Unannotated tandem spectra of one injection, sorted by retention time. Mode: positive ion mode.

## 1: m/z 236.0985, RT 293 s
strong (>30%): 105.0337 227.0583
medium (5-30%): 95.0492 149.0101 163.0722 171.0327 189.0440 193.0390 201.0407 207.0520 209.0485 215.0556 219.0554 231.0555

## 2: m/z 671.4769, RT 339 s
strong (>30%): 373.2258
medium (5-30%): 355.2149 374.2290 391.2356 671.4758
weak (<5%): 339.2517 353.1974 356.2185 375.2294 377.2192 392.2379 396.2404 669.2803 669.3405

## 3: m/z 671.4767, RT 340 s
strong (>30%): 373.2250
medium (5-30%): 355.2144 374.2293 391.2365 671.4789
weak (<5%): 339.2485 351.2177 352.2187 353.1950 356.2180 375.2299 396.2460 669.2739 669.3353

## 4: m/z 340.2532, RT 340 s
strong (>30%): 85.0294 105.0336 163.0735
medium (5-30%): 79.0550 109.1022 133.0306 144.1039 149.0573 285.2034 338.1055 340.2518

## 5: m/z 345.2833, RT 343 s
strong (>30%): 85.0291 105.0335 163.0748
medium (5-30%): 86.0333 144.1016 164.0767 183.1754 285.2046 345.2809
weak (<5%): 106.0365 147.1165 149.0589 165.1270 229.1403

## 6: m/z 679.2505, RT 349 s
strong (>30%): 337.1030 365.1353
medium (5-30%): 227.1281 338.1074 366.1386 437.1969 438.1946
weak (<5%): 335.2224 337.2320 365.1928 367.1398 493.2423 641.2831 677.4044

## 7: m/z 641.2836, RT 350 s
strong (>30%): 227.1274 453.1785 471.1894 641.2845
medium (5-30%): 228.1320 245.0678 263.0794 301.0977 337.1052 415.1602 454.1807 472.1931 639.3348
weak (<5%): 151.0753

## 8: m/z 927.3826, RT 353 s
strong (>30%): 927.3833
medium (5-30%): 365.2078 807.3400 808.3435 867.3632 868.3670
weak (<5%): 366.2154 425.2293 613.2935 687.2951 688.3129 747.3138 748.3312 869.3692

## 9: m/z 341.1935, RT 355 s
strong (>30%): 105.0337 163.0739
medium (5-30%): 106.0374 341.1922
weak (<5%): 164.0774 285.1310 339.1078

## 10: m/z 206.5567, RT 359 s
strong (>30%): 105.0353 179.0012 197.0107
medium (5-30%): 77.0399 95.0495 106.0400 150.9826 160.9904 168.9959 180.0055 184.0044 198.0159

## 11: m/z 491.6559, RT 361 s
strong (>30%): 105.0336 149.0595 334.0960
medium (5-30%): 150.0627 197.0117 215.0219 267.0531 285.0643 335.0988 371.0798 389.0903 475.1064 476.1101
weak (<5%): 179.0012

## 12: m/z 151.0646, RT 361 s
strong (>30%): 95.0496 105.0351
medium (5-30%): 77.0398 106.0385 149.0594
weak (<5%): 78.0430 96.0527

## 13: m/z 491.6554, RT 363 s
strong (>30%): 105.0337 149.0595 334.0962
medium (5-30%): 150.0625 197.0114 215.0225 267.0540 285.0642 335.0993 371.0800 389.0908 475.1066 476.1100
weak (<5%): 179.0013

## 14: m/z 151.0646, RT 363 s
strong (>30%): 95.0496 105.0354
medium (5-30%): 77.0398 106.0385 149.0595
weak (<5%): 78.0433 96.0528

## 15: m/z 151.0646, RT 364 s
strong (>30%): 95.0495 105.0354
medium (5-30%): 77.0401 106.0383 149.0591
weak (<5%): 78.0429 96.0526 107.0383

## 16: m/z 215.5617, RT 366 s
strong (>30%): 105.0348 179.0017 197.0116
medium (5-30%): 77.0414 95.0504 160.9895

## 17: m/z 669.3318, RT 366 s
strong (>30%): 373.2261
medium (5-30%): 337.1044 353.0760 355.2162 371.2092 374.2278 391.2356 392.2413 669.3310
weak (<5%): 149.0580 334.0947 338.1076 353.1947 375.2225

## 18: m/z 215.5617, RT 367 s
strong (>30%): 105.0352 179.0016 197.0105
medium (5-30%): 77.0391 95.0502 160.9906 198.0188

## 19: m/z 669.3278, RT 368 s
strong (>30%): 373.2253 391.2346
medium (5-30%): 163.0763 337.1037 338.1057 353.0769 353.2014 355.2161 356.2168 371.2102 374.2306 389.2192 667.3044 669.3287

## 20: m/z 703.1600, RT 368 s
strong (>30%): 407.0566 409.0544
medium (5-30%): 149.0613 337.1040 389.0444 408.0589
weak (<5%): 215.0217 267.0517 285.0635 365.1377 389.2277 390.0499 391.0451 410.0550

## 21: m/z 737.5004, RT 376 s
strong (>30%): 737.5023
medium (5-30%): 337.1039 734.3231 735.4205
weak (<5%): 184.0728 251.1631 365.1412 421.2188 423.2296 735.3634 735.4930

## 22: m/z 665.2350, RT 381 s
strong (>30%): 337.1045 351.1191
medium (5-30%): 338.1075 352.1226 407.0565
weak (<5%): 337.0270 353.1273 353.1975 391.1495 409.0562 461.1849 625.3423 643.3478 663.3383

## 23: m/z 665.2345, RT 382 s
strong (>30%): 337.1036 351.1196
medium (5-30%): 338.1080 352.1241
weak (<5%): 149.0579 337.2729 339.1085 353.1259 371.2101 407.0560 409.0542 461.1862 622.0229 663.3494

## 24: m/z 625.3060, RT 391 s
strong (>30%): 622.0285
medium (5-30%): 540.0054 623.0312
weak (<5%): 331.9521 393.9692 413.9758 415.9706 455.9874 475.9916 477.9889 541.0087 558.0168

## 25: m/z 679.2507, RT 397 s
strong (>30%): 337.1042 365.1360
medium (5-30%): 338.1077 366.1389
weak (<5%): 339.1100 353.1967 367.1426

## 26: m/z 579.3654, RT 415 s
strong (>30%): 89.0615 121.0667 133.0873 144.0791 177.1143 247.2087 407.2097 451.2346 495.2640
medium (5-30%): 85.1029 102.0696 165.0923 166.0922 291.2350

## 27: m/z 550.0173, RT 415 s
strong (>30%): 89.0613 121.0663 133.0878 177.1133 247.2088 407.2090 451.2371 495.2633
medium (5-30%): 124.0829 144.0783 147.0826 165.0918 166.0912 337.1090

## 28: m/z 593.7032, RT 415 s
strong (>30%): 89.0620 121.0666 124.0821 133.0873 144.0799 166.0937 177.1141 247.2096 291.2345 407.2096 451.2363
medium (5-30%): 147.0821 165.0938 495.2639

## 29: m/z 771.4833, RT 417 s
strong (>30%): 771.4798
medium (5-30%): 89.0620 133.0887 177.1153 247.2110 291.2376 768.4706 768.9770
weak (<5%): 144.0800 166.0938 407.2118 451.2389 495.2666 769.4949

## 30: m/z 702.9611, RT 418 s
strong (>30%): 89.0626 133.0891 144.0804 166.0936 177.1157 247.2107 291.2393 365.1447
medium (5-30%): 121.0680 147.0841 165.0955 221.1436 407.2126 451.2412

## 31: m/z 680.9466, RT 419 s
strong (>30%): 133.0892 247.2113 337.1126 365.1446
medium (5-30%): 89.0621 121.0674 144.0805 166.0939 177.1157 291.2384 338.1162 366.1472 407.2137 451.2419

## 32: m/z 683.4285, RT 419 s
strong (>30%): 683.4269
medium (5-30%): 89.0629 133.0888 247.2120 366.1482 680.4169 680.9196
weak (<5%): 144.0805 177.1151 291.2387 337.1131 365.1437 451.2428 681.4238

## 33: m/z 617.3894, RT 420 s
strong (>30%): 617.3856
medium (5-30%): 133.0895 247.2118 478.0012 540.0186 558.0286 614.3773 614.8780
weak (<5%): 89.0630 121.0676 177.1162 393.9799 476.0070 615.3801

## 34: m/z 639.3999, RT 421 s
strong (>30%): 639.3977
medium (5-30%): 133.0885 636.3901 636.8907
weak (<5%): 89.0627 121.0673 144.0793 165.0942 177.1154 247.2104 291.2363 407.2109 451.2374 637.3916

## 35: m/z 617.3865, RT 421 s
strong (>30%): 617.3836
medium (5-30%): 133.0886 476.0026 478.0008 540.0169 558.0281 614.3740 614.8777
weak (<5%): 89.0627 121.0676 247.2104 393.9791 455.9980 615.3799

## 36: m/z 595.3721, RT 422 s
strong (>30%): 595.3700
medium (5-30%): 133.0880 592.3613 592.8621
weak (<5%): 89.0622 121.0678 144.0797 165.0940 177.1161 247.2105 291.2374 407.2114 451.2403 593.3627

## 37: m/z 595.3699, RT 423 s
strong (>30%): 595.3687
medium (5-30%): 89.0621 133.0887 177.1145 592.3585 592.8601
weak (<5%): 121.0678 144.0787 149.0969 247.2103 291.2352 451.2368 495.2656 593.3642

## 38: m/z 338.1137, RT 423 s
strong (>30%): 338.1131
medium (5-30%): 105.0370

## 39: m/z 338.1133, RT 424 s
strong (>30%): 338.1153
medium (5-30%): 105.0340 215.0237

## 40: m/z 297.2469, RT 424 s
strong (>30%): 169.1615 183.1409
medium (5-30%): 79.0573 81.0722 83.0885 93.0721 95.0866 107.0863 109.1024 135.1187 151.1531 153.1293 169.1251 251.2391

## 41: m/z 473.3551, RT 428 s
strong (>30%): 473.3516
medium (5-30%): 89.0619 112.0308 223.0578 303.1883 339.2239 340.2320 357.2354
weak (<5%): 133.0888 217.1313 285.1808 358.2424 427.3284 471.3044

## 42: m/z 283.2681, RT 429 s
strong (>30%): 69.0729 81.0724 83.0879 93.0723 95.0881 97.0667 97.1030 107.0878 109.1029 121.1032 135.1190 139.1143 149.1351
medium (5-30%): 163.1511

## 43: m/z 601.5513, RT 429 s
strong (>30%): 247.2460 265.2570 283.2680
medium (5-30%): 135.1192 139.1141 149.1350 153.1301 163.1507 167.1460 181.1620 195.1774 248.2494 266.2605 284.2716

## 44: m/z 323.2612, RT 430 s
strong (>30%): 83.0875 95.0875 97.1035 107.0875 109.1032 121.1038 135.1191 139.1146 149.1347 163.1512 177.1669 247.2459 265.2578 323.2609

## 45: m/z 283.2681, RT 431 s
strong (>30%): 69.0730 81.0723 83.0879 93.0721 95.0878 97.0671 97.1036 107.0876 109.1032 121.1034 135.1192 139.1139 149.1350 163.1508

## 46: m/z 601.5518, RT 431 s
strong (>30%): 247.2462 265.2571 283.2681
medium (5-30%): 135.1192 139.1141 149.1350 153.1299 163.1508 167.1458 181.1618 195.1774 248.2496 266.2604 284.2718

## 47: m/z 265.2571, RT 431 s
strong (>30%): 79.0565 81.0715 83.0879 93.0720 95.0874 97.0674 97.1032 107.0879 109.1037 121.1037 135.1193 149.1355 247.2471 265.2562

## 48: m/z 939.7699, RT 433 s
strong (>30%): 639.4987 640.5021
medium (5-30%): 357.2367 375.2480 641.5031
weak (<5%): 339.2259 345.2429 358.2405 376.2511 635.4675 642.5015 643.4919

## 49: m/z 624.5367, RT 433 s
strong (>30%): 323.2608 622.0393
medium (5-30%): 324.2643 540.0146
weak (<5%): 325.2415 331.9583 393.9764 413.9835 415.9784 455.9942 476.0010 477.9966 541.0179 558.0257

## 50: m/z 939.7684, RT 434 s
strong (>30%): 639.4974 640.5009
medium (5-30%): 357.2365 358.2405 375.2466 641.5015
weak (<5%): 339.2259 340.2298 345.2411 376.2517 635.4646 637.4805 642.5017 643.4912

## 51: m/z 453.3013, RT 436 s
strong (>30%): 453.3012
medium (5-30%): 89.0625 133.0886 177.1155 251.0805 339.2259 450.2920 450.7954
weak (<5%): 140.0708 144.0782 289.1640 451.2910

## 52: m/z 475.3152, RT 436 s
strong (>30%): 473.3526 475.3146
medium (5-30%): 89.0621 133.0854 472.3065 472.8063
weak (<5%): 85.1024 135.1192 251.0901 267.0521 303.1952 328.1685 339.2241

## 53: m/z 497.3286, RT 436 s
strong (>30%): 497.3284
medium (5-30%): 89.0630 133.0883 177.1135 339.2251 494.3222 494.8202 495.3217
weak (<5%): 102.0690 333.1954 335.1902 357.2381 375.2502 433.2104

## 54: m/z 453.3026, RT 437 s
strong (>30%): 453.3016
medium (5-30%): 89.0619 133.0868 450.2908 450.7959 451.2904
weak (<5%): 85.1044 177.1175 251.0870 333.1965 428.2757

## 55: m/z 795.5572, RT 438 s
strong (>30%): 795.5575
weak (<5%): 133.0861 477.2530 792.6090 793.4700

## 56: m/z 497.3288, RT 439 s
strong (>30%): 497.3276
medium (5-30%): 89.0616 133.0872 177.1140 311.1931 494.3207 494.8263
weak (<5%): 71.0884 102.0713 144.0765 233.0682 329.2040 357.2346 495.3123

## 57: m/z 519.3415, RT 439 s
strong (>30%): 517.3774 519.3417
medium (5-30%): 133.0887 516.3315 516.8325
weak (<5%): 89.0614 144.0797 177.1136 221.1397 233.0740 251.0842 333.1925 449.1735 517.8394

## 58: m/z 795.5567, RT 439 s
strong (>30%): 795.5578
weak (<5%): 133.0883 793.4922

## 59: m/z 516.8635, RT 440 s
strong (>30%): 89.0615 133.0883 144.0806 177.1151 289.1654 333.1880 514.3231
medium (5-30%): 85.1030 166.0936 357.2411 377.2221 419.2293 514.8170 515.3395

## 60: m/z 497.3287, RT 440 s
strong (>30%): 497.3276
medium (5-30%): 89.0609 133.0883 177.1141 494.3217 494.8244
weak (<5%): 102.0689 144.0781 233.0737 311.2005 333.1954 339.2228 357.2367 495.3194

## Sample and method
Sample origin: Homo sapiens
Mass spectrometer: maXis
Preparation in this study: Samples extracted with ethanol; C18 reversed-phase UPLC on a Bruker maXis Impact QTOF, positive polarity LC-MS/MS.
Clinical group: healthy late preterm infant
Material: feces
Method: C18 RP-UPLC maXis Impact positive mode
Tags: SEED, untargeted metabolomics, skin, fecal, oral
